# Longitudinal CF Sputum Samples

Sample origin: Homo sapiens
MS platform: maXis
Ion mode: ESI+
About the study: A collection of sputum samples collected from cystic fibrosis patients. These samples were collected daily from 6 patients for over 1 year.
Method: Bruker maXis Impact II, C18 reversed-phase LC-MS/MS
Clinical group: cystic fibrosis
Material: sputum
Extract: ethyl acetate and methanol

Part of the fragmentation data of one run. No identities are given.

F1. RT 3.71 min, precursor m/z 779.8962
395.1938: 2
444.2121: 2
471.7446: 1
523.2842: 1
526.7655: 2
558.2929: 2
572.2372: 2
581.2695: 3
593.2798: 2
661.8326: 2
662.3500: 2
678.8582: 2
679.3660: 2
680.8578: 2
716.8712: 2
735.3892: 2
735.8659: 2
770.8882: 2
776.3716: 2
777.9149: 2
778.3828: 2
779.8948: 100

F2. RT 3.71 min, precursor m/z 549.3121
120.0783: 25
132.1009: 25
201.1197: 34
203.1372: 56
226.1516: 24
229.1560: 26
244.1238: 31
245.1840: 52
263.1404: 25
272.1230: 25
369.1787: 81
370.1790: 28
414.2307: 27
427.2225: 22
430.2307: 22
440.2180: 22
448.2438: 20
481.3102: 26
483.7762: 32
509.3051: 64
527.3160: 100
549.3099: 41

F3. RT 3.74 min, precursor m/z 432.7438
115.0462: 20
120.0777: 17
129.0996: 100
157.0600: 84
166.0827: 28
175.0695: 63
183.1476: 19
187.0854: 23
201.1207: 19
203.0633: 58
226.1181: 28
228.1652: 28
242.1851: 47
243.1825: 18
256.1609: 18
260.0848: 49
270.1787: 17
272.1269: 22
274.1199: 25
313.1490: 62
331.1575: 35
393.2494: 35

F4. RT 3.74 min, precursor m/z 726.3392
120.0811: 2
129.1000: 17
166.0815: 2
187.1077: 3
213.1609: 2
229.1573: 2
240.1344: 3
244.1021: 2
294.1834: 7
330.1679: 2
416.1784: 2
459.2160: 3
477.2186: 2
535.2111: 9
680.2664: 6
698.2757: 8
699.2819: 3
718.3178: 2
723.3665: 4
723.6941: 2
724.3677: 9
726.3398: 100

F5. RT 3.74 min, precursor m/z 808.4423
136.0708: 3
187.1091: 3
245.1815: 3
363.2085: 3
397.2610: 3
520.2680: 4
532.2607: 4
538.2668: 3
595.3076: 3
686.8500: 6
742.8825: 11
743.4048: 2
747.8866: 3
771.4871: 3
791.3279: 3
792.4040: 3
800.9151: 3
805.1611: 3
805.4128: 6
806.3873: 6
806.4797: 3
808.4415: 100

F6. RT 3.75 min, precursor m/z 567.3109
86.0976: 11
110.0692: 13
129.1005: 25
136.0759: 12
166.0859: 16
183.1491: 11
186.0906: 14
197.1252: 11
215.1376: 11
229.1530: 26
279.1659: 12
311.1701: 62
314.1709: 12
339.1648: 100
340.1692: 14
358.1969: 14
407.2215: 17
424.2505: 55
425.2540: 26
452.2491: 36
453.2549: 18
567.3118: 23

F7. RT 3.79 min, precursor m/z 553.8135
120.0813: 19
129.1010: 13
155.0826: 18
199.1801: 46
215.1378: 14
227.1722: 12
229.1141: 13
229.1536: 11
230.1538: 16
244.0938: 14
284.1222: 21
310.1667: 13
328.1889: 17
367.2023: 15
388.7231: 13
452.2469: 13
497.2669: 100
497.5232: 27
497.7688: 17
498.0177: 37
515.2913: 12
552.2854: 22

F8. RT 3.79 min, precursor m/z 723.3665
86.0935: 8
120.0786: 8
129.1031: 17
185.1649: 100
186.1653: 9
213.1582: 81
214.1645: 20
243.1345: 9
244.1277: 9
300.1919: 22
414.2375: 9
558.2386: 9
629.3343: 8
652.3082: 14
652.9813: 10
710.8652: 8
711.3611: 10
717.0201: 12
717.3561: 18
717.6958: 12
721.3873: 10
723.3696: 86

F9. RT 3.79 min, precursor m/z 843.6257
231.1660: 8
310.1348: 10
340.1824: 7
377.1979: 8
456.2416: 9
478.2543: 10
535.2392: 8
595.2905: 7
603.8033: 9
617.2877: 8
637.3204: 8
640.7540: 9
652.1702: 9
712.8370: 8
715.4131: 8
768.7495: 8
784.7321: 8
791.4059: 8
837.0449: 8
840.3331: 8
840.4107: 7
843.6261: 100

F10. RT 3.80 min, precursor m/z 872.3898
354.2031: 9
501.2545: 9
562.2635: 10
641.8295: 10
658.3120: 9
678.8702: 11
685.2814: 9
717.3780: 12
721.7350: 10
751.4279: 12
752.6243: 9
798.3365: 10
811.4669: 11
867.8652: 12
869.1210: 14
869.3630: 18
869.6127: 11
869.6666: 12
869.9101: 15
870.1785: 11
870.4534: 20
872.3901: 100

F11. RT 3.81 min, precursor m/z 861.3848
213.1667: 10
217.1528: 7
286.1406: 6
415.2815: 9
429.1990: 7
557.3321: 7
567.7406: 8
620.8604: 7
627.2366: 7
631.2879: 14
726.3287: 7
744.3617: 7
756.3618: 7
767.7581: 7
845.1608: 8
845.4183: 13
848.1965: 7
858.4800: 8
858.9199: 9
859.3718: 8
859.4634: 13
861.3888: 100

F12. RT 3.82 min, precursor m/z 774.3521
185.1246: 7
203.0675: 8
227.1026: 19
231.0583: 26
273.0701: 16
326.1703: 21
327.1768: 9
344.1409: 13
388.0980: 100
389.0988: 9
426.2489: 7
442.2272: 8
455.2030: 8
473.1884: 27
501.1801: 68
502.1828: 16
542.3207: 23
543.3221: 9
554.2788: 9
572.2208: 50
573.2201: 15
643.2590: 20

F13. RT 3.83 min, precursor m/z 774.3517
86.0941: 18
158.0441: 7
231.0592: 26
273.0695: 28
298.1347: 7
326.1739: 13
342.0904: 13
388.0980: 100
389.1034: 19
455.1775: 14
473.1849: 47
474.1888: 8
483.1830: 7
501.1801: 93
502.1842: 20
542.3159: 7
543.3217: 12
555.2870: 9
572.2170: 67
573.2204: 18
643.2559: 31
644.2515: 11

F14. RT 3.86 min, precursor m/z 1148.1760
280.0947: 1
373.1882: 1
392.1747: 1
588.3251: 1
736.8278: 1
782.3519: 1
796.3897: 1
903.8674: 1
980.2180: 1
1124.1550: 2
1124.5201: 3
1124.8044: 2
1125.8000: 1
1126.5436: 1
1132.8147: 1
1137.1505: 2
1138.6294: 1
1141.8260: 2
1145.0547: 1
1145.4409: 1
1145.6267: 2
1148.1774: 100

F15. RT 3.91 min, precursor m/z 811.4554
127.0847: 13
171.1161: 9
216.0972: 15
227.1155: 9
252.1319: 28
281.1286: 10
323.2085: 20
351.2035: 52
360.1866: 11
438.2339: 13
471.2341: 9
472.2568: 9
539.2727: 11
554.2641: 10
567.2725: 44
613.3306: 15
671.7675: 9
680.3592: 36
719.3673: 10
809.4081: 16
809.4492: 11
811.4586: 100

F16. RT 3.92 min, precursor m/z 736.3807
175.1066: 67
280.1636: 23
397.2449: 27
430.1465: 16
472.2776: 76
549.2755: 15
583.7842: 46
584.2833: 26
592.7856: 38
593.2888: 32
619.3380: 24
635.3337: 35
640.3234: 100
640.8318: 41
641.3256: 28
649.3260: 44
649.8278: 44
650.3278: 17
698.8647: 61
699.3755: 28
699.8633: 16
736.3810: 75

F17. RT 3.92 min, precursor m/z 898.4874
224.1006: 8
266.1799: 8
294.1806: 7
339.1646: 8
381.2112: 6
410.2400: 7
438.2351: 36
439.2334: 11
525.2639: 7
636.3053: 9
637.3053: 9
654.3091: 34
655.3273: 6
658.3695: 6
740.4092: 6
754.4346: 22
755.4257: 8
767.3875: 34
768.3907: 12
843.8797: 7
880.4890: 6
898.4848: 100

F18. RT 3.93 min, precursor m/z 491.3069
86.0947: 27
102.0521: 25
112.0852: 40
120.0793: 53
155.0808: 46
166.0819: 27
183.1478: 25
188.0699: 40
201.1186: 42
203.1373: 64
216.1409: 42
229.1161: 28
233.1597: 24
261.1559: 26
279.1642: 31
284.1215: 100
285.1228: 37
351.2023: 24
383.2734: 39
468.3603: 41
479.3297: 25
486.2551: 46

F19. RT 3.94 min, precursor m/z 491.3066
86.0947: 98
102.0561: 28
115.0883: 28
120.0782: 48
129.0977: 29
136.0742: 44
141.1008: 25
187.1014: 26
200.1406: 35
201.1221: 33
203.1414: 27
219.1500: 36
229.1150: 49
235.1219: 31
263.1046: 26
284.1254: 100
314.1675: 27
324.2258: 27
325.1817: 26
383.2745: 32
465.2492: 26
468.3627: 37

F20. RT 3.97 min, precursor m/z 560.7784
86.0923: 17
102.0513: 17
120.0800: 28
132.0970: 34
136.0746: 39
166.0855: 16
173.1252: 18
181.1026: 17
200.1380: 19
223.1058: 100
224.1083: 15
231.1686: 40
243.1397: 16
244.0946: 18
251.1038: 50
269.1194: 17
287.1329: 66
380.1429: 66
398.1658: 65
469.2346: 26
493.2202: 17
497.2324: 29

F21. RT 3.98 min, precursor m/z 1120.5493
229.1494: 3
230.1407: 4
497.2260: 10
579.2519: 3
618.2759: 3
622.2782: 3
628.3251: 36
628.5714: 4
629.3253: 16
630.3318: 4
734.3214: 3
738.4048: 3
741.4071: 9
742.4028: 5
779.3652: 3
890.3800: 9
989.4531: 11
989.5103: 3
1015.4409: 3
1082.3530: 3
1117.5403: 4
1120.5508: 100

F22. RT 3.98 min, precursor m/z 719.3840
169.0942: 5
255.1421: 6
263.1403: 16
279.1355: 8
286.1743: 100
287.1782: 19
387.2208: 15
441.2690: 13
456.2482: 7
517.2733: 5
534.2836: 6
554.3066: 6
576.8368: 8
603.3166: 5
603.8218: 6
607.3516: 13
608.3602: 5
625.3200: 6
661.3430: 8
710.3907: 6
717.4020: 8
719.3820: 25

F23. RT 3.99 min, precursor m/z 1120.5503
380.1454: 4
493.2346: 3
497.2458: 3
498.2448: 2
611.3029: 2
628.3256: 38
629.3347: 12
630.3289: 3
705.3029: 3
741.4164: 9
742.4136: 2
743.4395: 2
871.4587: 3
873.3817: 3
890.3887: 7
891.3978: 4
892.4006: 3
989.4545: 11
990.4650: 10
991.4506: 2
1102.5321: 2
1120.5481: 100

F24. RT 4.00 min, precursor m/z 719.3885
169.0967: 12
185.1592: 5
215.1344: 8
229.1527: 7
247.1065: 6
263.1365: 10
286.1760: 100
287.1798: 18
387.2159: 8
442.2216: 6
457.2149: 5
517.2825: 6
526.7826: 5
543.2398: 6
563.3006: 5
567.8042: 5
568.2996: 7
576.8115: 6
607.3544: 14
710.3712: 8
710.8928: 8
719.3881: 30

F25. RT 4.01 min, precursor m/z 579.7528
84.0788: 13
120.0775: 13
160.0969: 12
173.1290: 12
183.1563: 12
199.0737: 11
203.1361: 14
215.1381: 16
223.1075: 13
251.0988: 13
263.1386: 16
301.1503: 15
344.1705: 16
373.2404: 12
456.2347: 11
464.6757: 14
480.8027: 11
492.5506: 11
516.3246: 14
522.7847: 20
526.7830: 12
579.7491: 100

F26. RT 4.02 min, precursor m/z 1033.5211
229.1513: 8
398.1773: 12
497.2451: 11
536.7612: 12
588.3350: 9
611.1113: 9
611.3307: 9
618.2648: 9
628.3269: 58
629.3290: 43
741.4068: 30
795.1870: 11
803.3683: 12
804.4252: 8
854.5888: 9
878.7235: 8
902.4218: 28
903.4359: 13
981.5180: 9
1016.5057: 11
1030.5568: 9
1033.5217: 100

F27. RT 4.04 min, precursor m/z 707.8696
86.0953: 17
167.0804: 15
231.1681: 60
270.1789: 23
280.1627: 17
298.1748: 20
413.2400: 24
415.2556: 100
416.2612: 28
430.1559: 25
500.7505: 19
562.3250: 29
583.7777: 24
584.2843: 38
592.7924: 17
593.2902: 17
626.8259: 15
635.8452: 21
640.3259: 51
640.8242: 25
649.3278: 36
707.8649: 53

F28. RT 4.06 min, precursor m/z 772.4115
86.0932: 14
167.0809: 14
201.1211: 39
203.0658: 13
229.1193: 20
229.1538: 100
235.1114: 12
298.1396: 13
316.1456: 14
357.1942: 15
359.1897: 13
395.1509: 15
413.1621: 59
414.1693: 17
429.2441: 14
431.1753: 53
526.2462: 43
544.2618: 20
545.2610: 15
554.2889: 15
611.3147: 20
668.3537: 12

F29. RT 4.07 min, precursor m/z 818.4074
337.1741: 9
351.1339: 9
371.2273: 11
398.2390: 37
456.3127: 10
558.3088: 11
571.7598: 12
585.3241: 9
651.6126: 10
682.3110: 17
686.3474: 10
699.3604: 22
707.8254: 10
708.3743: 9
720.2507: 10
727.3923: 10
782.6611: 10
801.4055: 10
815.4560: 13
815.9585: 17
816.4500: 15
818.4020: 100

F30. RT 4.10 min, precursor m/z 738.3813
120.0787: 24
121.0825: 13
165.1025: 10
167.0833: 9
185.0898: 13
213.0872: 8
229.1529: 22
235.1082: 12
276.1314: 28
279.1700: 23
280.1658: 7
314.1503: 23
332.1569: 17
342.2003: 26
350.1676: 9
399.2361: 8
445.2400: 15
463.2530: 100
464.2570: 23
465.2594: 10
491.2482: 9
512.3137: 9

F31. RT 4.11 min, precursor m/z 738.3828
120.0808: 26
165.1012: 13
167.0840: 6
207.1117: 7
229.1597: 8
231.0614: 6
235.1079: 9
242.0836: 10
276.1304: 21
279.1703: 15
304.1649: 7
314.1552: 8
332.1599: 13
342.2021: 6
378.1801: 10
463.2543: 100
464.2628: 40
484.3385: 7
491.2548: 10
512.3110: 7
513.3168: 8
589.2711: 8

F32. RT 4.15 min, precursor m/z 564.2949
132.0769: 34
136.0741: 62
166.0859: 39
171.1072: 39
201.1213: 60
203.1358: 37
213.1629: 51
263.1448: 50
286.1392: 39
340.1641: 74
341.1390: 40
357.2374: 36
366.1911: 37
400.2223: 37
413.1487: 100
433.2318: 46
435.1378: 35
453.1389: 59
454.1423: 34
557.7980: 44
562.2086: 56
562.2731: 34

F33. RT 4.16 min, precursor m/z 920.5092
187.1432: 18
215.1409: 17
258.1021: 19
329.1822: 20
357.1868: 27
358.1962: 19
371.1934: 16
442.2762: 17
476.2444: 16
553.2924: 24
567.3126: 18
585.3223: 99
593.3131: 16
657.3138: 32
666.3925: 18
684.3850: 100
685.3925: 41
686.3837: 15
707.3860: 16
813.4387: 19
831.4485: 38
920.5064: 92

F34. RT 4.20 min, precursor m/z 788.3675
86.0934: 12
129.0992: 8
143.0779: 7
158.0454: 12
273.0681: 28
309.1917: 7
324.0810: 7
370.0839: 6
388.0947: 95
389.1033: 7
455.1732: 6
473.1911: 41
474.1870: 6
496.2222: 7
501.1827: 100
502.1833: 14
560.3228: 7
572.2167: 61
573.2285: 15
643.2547: 29
644.2653: 6
682.8453: 6

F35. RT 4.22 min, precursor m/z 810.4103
80.9483: 50
196.0920: 45
201.1229: 58
219.0386: 47
243.1751: 42
298.1734: 46
388.1014: 51
415.2661: 59
416.2620: 56
457.1978: 41
504.1950: 42
517.2858: 51
573.2139: 44
590.3223: 44
644.2531: 47
647.5587: 46
686.3483: 45
694.8158: 45
742.3710: 54
805.3538: 43
807.4341: 100
807.9018: 42

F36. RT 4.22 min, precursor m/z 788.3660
120.0777: 9
157.1292: 11
158.0442: 20
203.0649: 10
231.0631: 30
251.1247: 14
273.0714: 12
326.1700: 11
340.1894: 10
370.0800: 11
388.0992: 100
389.1038: 21
455.1681: 9
473.1866: 51
474.1863: 11
501.1802: 69
502.1848: 11
554.2875: 10
563.1929: 9
572.2175: 26
573.2264: 23
653.3464: 11

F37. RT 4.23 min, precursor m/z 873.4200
273.0621: 6
373.2444: 6
388.0944: 27
389.1015: 4
473.1847: 24
501.1821: 62
502.1864: 18
572.2192: 100
573.2185: 14
643.2565: 70
644.2618: 20
645.2618: 9
756.3458: 18
757.3460: 10

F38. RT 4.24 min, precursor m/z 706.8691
129.0997: 14
240.0957: 10
258.1067: 31
265.1508: 32
266.1550: 16
329.1779: 22
357.1763: 37
358.1774: 11
393.2484: 25
428.2143: 44
506.3393: 9
527.2852: 20
528.2899: 14
563.7985: 13
564.3082: 14
600.3352: 14
613.3279: 12
613.8431: 19
624.3337: 11
696.3919: 11
699.3989: 10
706.8699: 100

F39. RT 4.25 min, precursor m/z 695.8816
120.0789: 13
129.1013: 32
166.0842: 27
240.0956: 41
242.1845: 16
258.1078: 98
265.1537: 42
329.1800: 31
330.1834: 8
357.1749: 100
358.1773: 16
393.2480: 38
394.2517: 13
428.2125: 89
429.2172: 16
506.3365: 11
527.2819: 53
528.2838: 15
529.2576: 8
563.8040: 16
613.3345: 11
614.3272: 11

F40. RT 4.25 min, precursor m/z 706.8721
129.1013: 28
166.0814: 10
240.1010: 13
242.1884: 8
258.1077: 33
265.1518: 30
329.1814: 11
357.1757: 42
358.1824: 9
393.2512: 22
428.2116: 39
527.2818: 19
528.2859: 10
563.8074: 22
564.3085: 16
564.8104: 10
613.3395: 16
613.8436: 20
624.3322: 12
624.8246: 8
699.3832: 9
706.8715: 100

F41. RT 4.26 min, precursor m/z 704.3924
129.0975: 24
166.0845: 28
229.1530: 21
240.0967: 45
242.1838: 31
258.1068: 73
265.1566: 43
329.1798: 24
357.1742: 100
393.2486: 32
428.2126: 85
429.2119: 49
463.2389: 20
513.3030: 21
527.2799: 27
563.8010: 24
564.3034: 42
600.3252: 19
613.3380: 56
613.8375: 24
615.3275: 26
624.8330: 28

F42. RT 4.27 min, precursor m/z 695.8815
120.0790: 15
129.0991: 17
166.0827: 17
240.0933: 27
241.0989: 11
244.1251: 12
258.1069: 66
259.1078: 20
265.1531: 39
329.1825: 42
357.1752: 100
393.2454: 41
414.2329: 10
428.2115: 64
429.2099: 17
506.3317: 20
527.2773: 60
528.2858: 15
563.7979: 12
604.3312: 11
613.8478: 16
662.4133: 10

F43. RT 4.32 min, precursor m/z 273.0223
122.0537: 4
202.0762: 55
203.0840: 66
204.0894: 8
238.0547: 100
239.0550: 32
240.0549: 18
241.0538: 4

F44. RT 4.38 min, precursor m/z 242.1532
140.9885: 6
141.0659: 10
141.0870: 7
152.0602: 100
152.0986: 5
153.0640: 8
154.0674: 5
165.0672: 79
166.0756: 55
167.0845: 54
168.0853: 20
169.0631: 12
169.0859: 5
173.0594: 5
179.0310: 5
179.0571: 5
196.8705: 5
223.1013: 4

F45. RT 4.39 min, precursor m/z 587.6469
120.0797: 39
159.0767: 28
169.1029: 29
186.1184: 22
197.0941: 65
201.1193: 25
214.1189: 47
230.0774: 63
251.1087: 35
258.1093: 22
329.1419: 100
343.1554: 27
359.2353: 22
397.2094: 42
398.2040: 35
416.1903: 26
446.2657: 28
480.2875: 23
495.2719: 28
517.3123: 51
522.3011: 22
587.6487: 44

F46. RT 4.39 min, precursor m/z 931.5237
159.0896: 17
315.1648: 12
373.1864: 77
374.1904: 18
486.2730: 31
487.2760: 18
543.2948: 13
559.3456: 28
560.3380: 9
669.3297: 24
687.3408: 39
688.3516: 12
745.4149: 15
746.4290: 16
764.4230: 13
772.4379: 12
782.4178: 47
783.4210: 21
800.4339: 27
801.4238: 9
913.5056: 15
931.5286: 100

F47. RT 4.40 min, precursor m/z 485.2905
120.0784: 16
130.0506: 15
187.1075: 20
201.1215: 14
229.1148: 19
231.1172: 13
260.2010: 14
340.1822: 14
348.1429: 29
349.1520: 40
363.1395: 20
363.6531: 18
365.2160: 24
372.1562: 66
373.1634: 13
406.1978: 23
428.6932: 100
429.1998: 29
429.6936: 15
455.1791: 14
470.2310: 18
476.2376: 17

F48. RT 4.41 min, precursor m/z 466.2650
132.0992: 35
159.0897: 100
159.1093: 51
160.0937: 14
187.1078: 15
202.0781: 8
240.1312: 7
270.1612: 14
272.1760: 41
273.1838: 8
286.1524: 15
287.1736: 14
297.1534: 19
300.1757: 9
312.1762: 14
315.1657: 9
342.1792: 8
373.1870: 47
374.1848: 14
384.1898: 12
388.1650: 8
414.2169: 13

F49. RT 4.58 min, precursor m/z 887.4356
219.1115: 9
256.1664: 20
295.1660: 12
387.2526: 9
388.0952: 25
437.1716: 8
455.2109: 8
473.1923: 19
474.1914: 13
501.1816: 60
501.3305: 11
502.1971: 11
554.2017: 8
572.2136: 86
573.2193: 26
643.2542: 100
643.3201: 8
644.2614: 28
690.0001: 9
756.3339: 23
757.3450: 22
862.6112: 9

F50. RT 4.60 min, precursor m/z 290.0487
100.0813: 9
110.0741: 9
128.0594: 7
130.8863: 8
145.0517: 6
158.9733: 11
166.0734: 5
172.9554: 7
183.0806: 5
185.0939: 6
191.0895: 6
192.9828: 6
195.0203: 5
198.8859: 5
202.0774: 33
203.0855: 58
204.0939: 6
238.0532: 100
239.0557: 21
240.0520: 33
273.0176: 7

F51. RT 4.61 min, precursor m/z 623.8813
187.1418: 17
247.1086: 4
566.3571: 4
622.0262: 100

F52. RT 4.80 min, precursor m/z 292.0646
123.0005: 5
129.0672: 11
158.9753: 100
159.9793: 8
160.9719: 42
205.0993: 7
225.0456: 5

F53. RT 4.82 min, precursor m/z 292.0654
122.9981: 6
129.0667: 9
158.9754: 100
159.9792: 14
160.9722: 57
205.0996: 5

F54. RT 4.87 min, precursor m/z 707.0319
133.0803: 10
177.1134: 8
183.1104: 11
209.0743: 9
229.1547: 100
230.1539: 13
247.0838: 9
280.1371: 9
286.1239: 8
326.2601: 9
327.1495: 9
345.1579: 21
346.1693: 11
382.1349: 9
459.2487: 9
501.2346: 8
506.8443: 10
567.7826: 9
620.8470: 8
678.2043: 11
686.8159: 8
701.3805: 9

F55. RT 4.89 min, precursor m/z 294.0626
122.9987: 12
128.0604: 13
129.0689: 17
158.9751: 100
159.9788: 10
160.9725: 87
161.9757: 9
162.9681: 11

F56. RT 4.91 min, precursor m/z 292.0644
122.9977: 8
128.0602: 5
129.0671: 12
158.9750: 100
159.9790: 10
160.9719: 52

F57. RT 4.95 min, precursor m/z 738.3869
138.0634: 6
166.1024: 6
173.0916: 7
175.0728: 7
214.1346: 6
229.1521: 33
275.0353: 6
300.1893: 5
345.1551: 6
346.1687: 6
360.1150: 6
364.1450: 5
373.1792: 5
385.2597: 6
460.2318: 5
587.2772: 5
626.6688: 7
671.3584: 5
679.3044: 7
680.3618: 7
714.3669: 5
738.3932: 100

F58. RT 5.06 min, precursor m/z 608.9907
169.1348: 8
216.1002: 7
275.0385: 100
276.0391: 29
277.0351: 100
279.0307: 12
280.0311: 7
292.0645: 11
294.0671: 7
313.1541: 6
352.0083: 8
384.1830: 8
432.8996: 7
472.2254: 7
480.2798: 7
498.2944: 8
542.7834: 11
545.9644: 8
563.9776: 8
570.4860: 7
578.0380: 7
580.3126: 7

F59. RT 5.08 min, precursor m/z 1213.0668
275.0368: 100
276.0433: 18
277.0347: 52
278.0298: 10
279.0321: 11
292.0609: 15
448.2377: 4
555.8600: 5
663.2231: 4
833.9485: 4
853.9291: 5
922.0015: 32
923.0130: 8
993.7855: 5
1026.7572: 5

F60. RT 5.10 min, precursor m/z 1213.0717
158.9814: 5
275.0395: 95
276.0435: 28
277.0334: 100
277.0696: 6
278.0320: 17
279.0335: 4
292.0622: 9
294.0569: 7
302.1346: 5
659.8566: 7
663.8505: 5
772.4159: 6
870.9122: 5
922.0117: 23
923.0089: 13
957.9343: 8
975.9564: 4
1018.9317: 4
1031.4020: 4
1196.6173: 5
1198.2136: 7
